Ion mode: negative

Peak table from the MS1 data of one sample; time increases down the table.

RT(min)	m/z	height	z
8.08	145.932	1.4e1	-
8.09	180.872	7.1e0	-
8.09	112.983	5.1e0	-
8.09	174.833	4.7e0	-
8.09	816.504	2.0e0	-
8.11	100.933	2.2e1	-
8.11	564.114	8.4e0	-
8.12	125.930	1.1e1	-
8.12	118.936	8.8e0	-
8.12	153.879	5.1e0	-
8.12	176.833	2.0e0	-
8.13	218.874	9.1e0	-
8.14	114.939	8.5e0	-
8.14	188.857	4.1e0	-
8.14	146.936	1.8e1	-
8.14	142.945	4.1e0	-
8.15	105.935	3.0e0	-
8.16	190.873	5.1e0	-
8.17	187.975	5.1e0	-
8.18	117.925	2.1e1	-
8.18	195.809	5.6e0	-
8.19	103.921	1.3e1	-
8.19	179.924	3.0e0	-
8.19	160.841	1.1e1	-
8.20	125.925	1.2e1	-
8.20	141.868	1.1e1	-
8.20	159.870	9.1e0	-
8.21	183.016	1.1e1	-
8.21	205.848	9.6e0	-
8.21	143.870	6.1e0	-
8.22	155.861	4.1e0	-
8.22	146.883	4.1e0	-
8.23	102.950	3.0e1	-
8.23	114.931	1.2e1	-
8.23	188.855	6.1e0	-
8.24	100.929	2.2e1	-
8.24	130.891	6.1e0	-
8.24	187.978	5.1e0	-
8.24	243.861	2.0e0	-
8.25	183.131	3.0e0	-
8.25	188.928	2.0e0	-
8.28	100.934	2.3e1	-
8.28	160.844	1.4e1	-
8.28	158.907	5.1e0	-
8.29	206.968	1.5e1	-
8.29	146.939	1.3e1	-
8.29	183.007	1.2e1	-
8.29	123.880	3.5e0	-
8.29	273.794	3.0e0	-
8.30	162.984	1.2e1	-
8.30	199.802	5.1e0	-
8.30	170.831	9.4e0	-
8.30	118.926	8.1e0	-
8.30	817.430	2.0e0	-
8.31	262.855	1.5e1	-
8.31	216.853	4.1e0	-
8.31	189.849	3.0e0	-
8.32	173.877	1.0e1	-
8.32	178.976	9.1e0	-
8.34	135.902	1.1e1	-
8.34	205.835	9.1e0	-
8.34	171.872	7.1e0	-
8.34	130.887	3.0e0	-
8.35	425.097	5.1e0	-
8.35	118.904	3.9e0	-
8.36	145.930	1.4e1	-
8.36	207.844	5.1e0	-
8.37	127.871	2.2e1	-
8.37	143.867	6.1e0	-
8.38	206.972	1.9e1	-
8.38	146.941	1.4e1	-
8.38	128.928	4.1e0	-
8.39	168.840	6.1e0	-
8.39	106.995	3.0e0	-
8.41	125.927	1.4e1	-
8.41	207.836	8.1e0	-
8.41	401.825	4.1e0	-
8.41	660.684	2.0e0	-
8.41	113.923	3.3e0	-
8.42	118.995	1.0e1	-
8.42	172.831	9.6e0	-
8.42	135.911	8.1e0	-
8.42	113.927	4.1e0	-
8.42	165.908	3.0e0	-
8.43	125.874	3.3e1	-
8.43	127.873	2.5e1	-
8.43	134.990	1.2e1	-
8.43	122.894	7.1e0	-
8.45	103.922	1.4e1	-
8.45	511.250	7.1e0	-
8.46	162.837	9.1e0	-
8.46	112.982	8.3e0	-
8.46	155.867	6.1e0	-
8.47	114.938	1.5e1	-
8.48	152.900	3.0e0	-
8.49	114.934	1.3e1	-
8.50	173.875	1.5e1	-
8.50	141.870	1.3e1	-
8.50	128.881	2.0e0	-
8.51	125.873	3.4e1	-
8.51	190.923	9.1e0	-
8.52	217.858	1.4e1	-
8.52	1976.821	2.0e0	-
8.52	134.988	1.4e1	-
8.52	200.854	5.1e0	-
8.53	127.937	4.1e0	-
8.55	146.941	1.7e1	-
8.55	135.900	7.1e0	-
8.56	118.991	1.2e1	-
8.56	123.899	7.4e0	-
8.56	263.866	7.1e0	-
8.56	122.895	6.1e0	-
8.57	103.918	1.8e1	-
8.57	162.837	1.5e1	-
8.57	114.936	1.0e1	-
8.57	151.876	4.1e0	-
8.57	210.949	7.1e0	-
8.58	503.772	2.0e0	-
8.59	272.781	6.5e0	-
8.59	172.877	5.1e0	-
8.60	114.931	1.1e1	-
8.60	150.911	6.1e0	-
8.61	161.861	1.4e1	-
8.61	159.877	8.6e0	-
8.61	759.541	3.0e0	-
8.62	125.871	2.6e1	-
8.62	134.895	1.5e1	-
8.62	195.810	1.4e1	-
8.62	174.872	9.1e0	-
8.62	112.987	6.1e0	-
8.62	846.456	2.0e0	-
8.63	178.978	1.1e1	-
8.63	141.868	8.1e0	-
8.63	469.791	5.1e0	-
8.63	179.927	3.0e0	-
8.63	153.873	9.1e0	-
8.64	135.900	1.1e1	-
8.66	136.885	1.4e1	-
8.66	164.880	3.0e0	-
8.67	122.894	7.1e0	-
8.68	101.918	3.7e0	-
8.68	103.923	1.4e1	-
8.68	151.931	3.0e0	-
8.69	163.849	9.1e0	-
8.69	190.923	8.1e0	-
8.69	146.890	2.0e0	-
8.71	137.006	3.2e1	-
8.71	206.969	2.0e1	-
8.71	136.900	6.1e0	-
8.71	209.822	5.1e0	-
8.71	143.986	4.1e0	-
8.73	173.871	1.4e1	-
8.73	146.936	1.4e1	-
8.73	145.932	1.3e1	-
8.73	200.850	5.1e0	-
8.73	171.905	4.7e0	-
8.74	117.928	1.8e1	-
8.74	190.836	3.0e0	-
8.74	1889.799	3.0e0	-
8.74	265.136	3.0e0	-
8.75	160.845	1.4e1	-
8.76	134.894	1.7e1	-
8.76	132.902	2.0e0	-
8.77	146.941	1.6e1	-
8.78	168.833	8.0e0	-
8.79	262.858	1.0e1	-
8.79	187.858	1.0e1	-
8.79	127.941	6.1e0	-
8.79	206.974	1.6e1	-
8.79	134.986	1.3e1	-
8.79	172.861	1.1e1	-
8.79	159.869	9.3e0	-
8.79	123.899	6.1e0	-
8.79	181.854	4.1e0	-
8.80	103.923	1.7e1	-
8.81	190.930	6.1e0	-
8.81	186.881	4.1e0	-
8.82	117.926	2.3e1	-
8.82	160.839	1.3e1	-
8.82	114.937	1.0e1	-
8.82	179.841	7.1e0	-
8.82	208.828	5.4e0	-
8.83	146.936	1.8e1	-
8.83	797.533	2.0e0	-
8.83	488.656	2.0e0	-
8.84	112.987	7.3e0	-
8.84	187.979	4.1e0	-
8.85	127.872	2.4e1	-
8.85	135.901	1.0e1	-
8.85	143.860	6.1e0	-
8.85	171.924	4.1e0	-
8.85	117.930	1.8e1	-
8.85	170.839	1.2e1	-
8.86	162.837	1.9e1	-
8.87	134.990	8.1e0	-
8.87	150.909	6.1e0	-
8.88	118.930	6.1e0	-
8.89	100.932	2.6e1	-
8.89	294.829	3.0e0	-
8.90	103.918	1.4e1	-
8.90	162.982	1.3e1	-
8.90	137.009	3.3e1	-
8.90	272.788	4.1e0	-
8.90	130.889	3.0e0	-
8.91	405.264	9.1e0	-
8.92	125.932	7.4e0	-
8.93	206.969	1.9e1	-
8.94	146.933	1.8e1	-
8.94	160.845	1.5e1	-
8.94	197.809	1.5e1	-
8.94	170.832	1.2e1	-
8.94	112.978	5.1e0	-
8.94	155.859	3.0e0	-
8.95	141.867	8.1e0	-
8.95	178.861	4.1e0	-
8.96	123.903	5.1e0	-
8.97	187.854	7.1e0	-
8.98	137.006	3.5e1	-
8.98	103.922	1.1e1	-
8.99	178.975	1.1e1	-
8.99	101.938	8.1e0	-
9.00	556.013	1.1e1	-
9.00	180.866	4.1e0	-
9.02	144.930	1.3e1	-
9.02	262.866	9.1e0	-
9.02	162.973	8.1e0	-
9.03	205.838	9.1e0	-
9.03	675.991	6.1e0	-
9.04	160.842	1.8e1	-
9.04	172.868	1.1e1	-
9.04	159.867	1.0e1	-
9.05	114.933	1.2e1	-
9.06	127.870	2.1e1	-
9.07	206.977	1.8e1	-
9.07	118.990	8.1e0	-
9.07	118.932	1.1e1	-
9.07	183.019	1.1e1	-
9.07	122.898	6.1e0	-
9.08	112.986	9.0e0	-
9.08	179.843	7.1e0	-
9.08	171.894	5.1e0	-
9.09	511.075	1.1e1	-
9.09	136.886	9.5e0	-
9.10	293.175	2.6e1	-
9.11	205.841	7.1e0	-
9.12	162.837	1.4e1	-
9.13	145.930	1.6e1	-
9.13	125.927	1.4e1	-
9.14	221.155	2.6e1	-
9.14	438.080	8.1e0	-
9.15	134.988	9.1e0	-
9.17	134.894	2.2e1	-
9.17	405.267	1.4e1	-
9.17	141.867	1.1e1	-
9.17	648.017	4.1e0	-
9.18	165.898	5.1e0	-
9.18	161.862	1.0e1	-
9.19	144.923	1.5e1	-
9.20	117.929	2.4e1	-
9.21	236.110	3.3e1	-
9.21	100.933	2.8e1	-
9.21	531.089	2.1e1	-
9.21	273.798	3.0e0	-
9.22	125.873	3.5e1	-
9.22	113.927	6.1e0	-
9.23	187.851	7.1e0	-
9.23	103.921	1.2e1	-
9.23	178.977	9.1e0	-
9.24	146.938	2.2e1	-
9.24	172.827	9.1e0	-
9.25	163.855	1.2e1	-
9.26	117.928	2.9e1	-
9.27	172.862	9.1e0	-
9.27	217.861	9.1e0	-
9.27	262.860	6.9e0	-
9.29	171.902	8.8e0	-
9.30	102.949	3.1e1	-
9.31	127.872	2.4e1	-
9.31	141.861	6.1e0	-
9.32	135.904	1.0e1	-
9.33	125.872	3.5e1	-
9.33	263.862	4.1e0	-
9.34	531.083	2.2e1	-
9.34	101.931	8.8e0	-
9.34	112.986	8.1e0	-
9.35	162.840	1.6e1	-
9.35	146.938	1.4e1	-
9.35	153.870	6.1e0	-
9.37	134.896	1.9e1	-
9.37	114.933	1.3e1	-
9.38	206.975	1.5e1	-
9.39	125.927	1.5e1	-
9.39	173.864	1.2e1	-
9.39	122.895	7.1e0	-
9.39	218.875	7.1e0	-
9.40	405.270	1.8e1	-
9.40	127.867	1.8e1	-
9.40	170.837	9.1e0	-
9.40	174.833	7.7e0	-
9.40	378.779	4.4e0	-
9.40	145.924	1.4e1	-
9.40	118.987	8.0e0	-
9.42	162.844	1.4e1	-
9.42	172.859	8.3e0	-
9.43	217.862	1.0e1	-
9.44	168.840	6.1e0	-
9.44	208.830	3.5e0	-
9.44	492.717	3.0e0	-
9.45	102.947	2.8e1	-
9.45	144.920	1.4e1	-
9.45	197.802	1.3e1	-
9.45	134.986	1.0e1	-
9.45	157.868	8.1e0	-
9.45	163.848	6.2e0	-
9.45	541.722	3.0e0	-
9.45	564.617	2.0e0	-
9.45	205.844	1.1e1	-
9.45	171.892	4.1e0	-
9.45	152.891	2.0e0	-
9.45	540.726	2.0e0	-
9.46	117.927	2.8e1	-
9.46	153.877	9.1e0	-
9.46	339.192	8.1e0	-
9.46	188.846	5.0e0	-
9.46	197.867	4.1e0	-
9.46	1497.206	3.0e0	-
9.47	160.845	2.2e1	-
9.47	146.937	1.4e1	-
9.47	206.968	1.3e1	-
9.47	168.986	9.1e0	-
9.47	818.402	2.0e0	-
9.48	236.107	2.8e1	-
9.48	170.831	8.7e0	-
9.48	177.850	8.1e0	-
9.48	309.168	5.1e0	-
9.49	155.856	3.0e0	-
9.51	178.978	8.1e0	-
9.51	272.782	6.6e0	-
9.51	154.902	3.0e0	-
9.51	151.928	3.0e0	-
9.51	136.895	9.1e0	-
9.51	187.977	8.9e0	-
9.51	216.858	4.7e0	-
9.52	134.899	1.3e1	-
9.52	172.829	1.1e1	-
9.52	151.867	4.2e0	-
9.52	227.810	3.0e0	-
9.52	1789.023	2.0e0	-
9.52	816.590	2.0e0	-
9.53	368.970	3.5e1	-
9.53	543.726	4.1e0	-
9.54	185.858	3.0e0	-
9.55	187.843	5.8e0	-
9.55	657.656	2.0e0	-
9.55	307.774	2.0e0	-
9.56	137.011	3.6e1	-
9.56	195.809	1.8e1	-
9.56	207.835	1.4e1	-
9.56	235.922	3.0e0	-
9.56	197.808	1.7e1	-
9.56	144.923	1.1e1	-
9.57	162.839	2.1e1	-
9.57	216.846	6.1e0	-
9.58	162.985	1.4e1	-
9.58	135.898	1.1e1	-
9.59	141.865	1.0e1	-
9.60	146.942	8.1e0	-
9.60	209.834	6.1e0	-
9.61	368.974	2.7e1	-
9.61	173.872	1.5e1	-
9.61	128.871	5.1e0	-
9.61	208.831	4.1e0	-
9.61	125.933	1.4e1	-
9.61	112.986	6.1e0	-
9.61	169.877	4.1e0	-
9.62	134.990	9.5e0	-
9.63	125.926	1.8e1	-
9.64	195.813	1.7e1	-
9.64	178.974	1.3e1	-
9.64	704.554	3.0e0	-
9.64	181.835	2.0e0	-
9.64	950.447	2.0e0	-
9.65	198.859	6.1e0	-
9.65	349.765	3.0e0	-
9.65	142.924	3.0e0	-
9.66	136.889	9.1e0	-
9.66	142.883	2.0e0	-
9.67	132.906	3.0e0	-
9.67	208.823	5.1e0	-
9.67	683.625	2.0e0	-
9.67	469.840	2.0e0	-
9.68	118.929	5.1e0	-
9.68	119.919	4.1e0	-
9.69	134.897	2.1e1	-
9.69	104.918	3.0e0	-
9.69	138.866	2.0e0	-
9.70	150.917	5.1e0	-
9.70	147.891	4.6e0	-
9.71	102.950	2.7e1	-
9.71	162.980	1.1e1	-
